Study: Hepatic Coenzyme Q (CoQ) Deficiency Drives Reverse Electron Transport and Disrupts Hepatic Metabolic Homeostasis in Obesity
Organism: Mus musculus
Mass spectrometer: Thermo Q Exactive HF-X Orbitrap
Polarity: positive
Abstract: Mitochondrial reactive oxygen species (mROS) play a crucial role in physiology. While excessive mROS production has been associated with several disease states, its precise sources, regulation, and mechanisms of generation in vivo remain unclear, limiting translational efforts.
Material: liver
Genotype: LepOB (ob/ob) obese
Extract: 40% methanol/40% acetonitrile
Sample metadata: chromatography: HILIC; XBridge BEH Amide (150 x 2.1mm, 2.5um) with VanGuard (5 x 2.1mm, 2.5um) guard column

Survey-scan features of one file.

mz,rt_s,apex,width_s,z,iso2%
246.181,793,5.8e6,12,1,1
147.113,813,2.4e6,22,1,-
130.087,813,1.5e6,22,1,-
161.129,813,3.2e5,12,1,-
84.081,813,3.2e5,23,1,-
169.095,813,2.6e5,23,1,-
129.103,813,2.5e5,36,-,-
100.113,815,4.6e5,172,-,-
191.139,823,3.9e5,25,1,-
292.202,838,2.1e5,39,-,-
189.160,886,1.3e6,57,-,-
97.992,915,4.1e5,254,-,-
143.995,924,2.2e5,30,-,-
181.029,926,3.5e6,86,1,1
158.013,926,2.2e6,89,1,1
161.129,926,6.9e5,20,1,-
180.979,926,4.6e5,30,1,-
165.051,926,2.1e5,131,1,14
140.002,927,9.9e6,72,1,1
98.976,929,2.2e6,25,-,-
200.023,929,1.7e6,20,1,1
122.082,929,8.8e5,398,-,-
158.997,929,3.8e5,17,1,-
177.007,929,3.2e5,22,1,-
123.965,933,3.6e5,74,-,-
281.048,960,3.9e5,150,1,8
263.038,962,2.1e5,139,-,-
239.001,973,1.6e6,148,-,-
88.076,982,8.6e5,422,-,-
252.163,997,2.9e5,9,2,-
123.056,1056,2.8e5,163,1,-
149.023,1063,9.7e5,332,-,-
205.086,1063,3.0e5,172,1,-
100.113,1067,4.9e5,269,-,-
371.316,1067,2.4e5,12,1,-
391.284,1067,2.1e5,15,1,-
137.108,1080,3.0e5,489,1,-
173.079,1141,1.5e6,165,1,-
274.941,1141,3.3e5,63,1,84
233.915,1143,1.3e6,73,1,87
186.009,1143,9.2e5,103,1,45
254.071,1143,2.4e5,110,1,43
237.911,1150,2.4e5,72,-,-
179.035,1156,2.8e5,33,1,43
130.159,1170,3.9e5,46,1,-
178.123,1216,1.3e6,19,1,1
129.102,1286,3.5e5,13,1,-
297.202,1301,5.1e5,23,1,-
253.176,1301,2.3e5,47,1,-
267.968,1303,4.2e5,14,1,87
179.035,1304,3.1e6,22,1,42
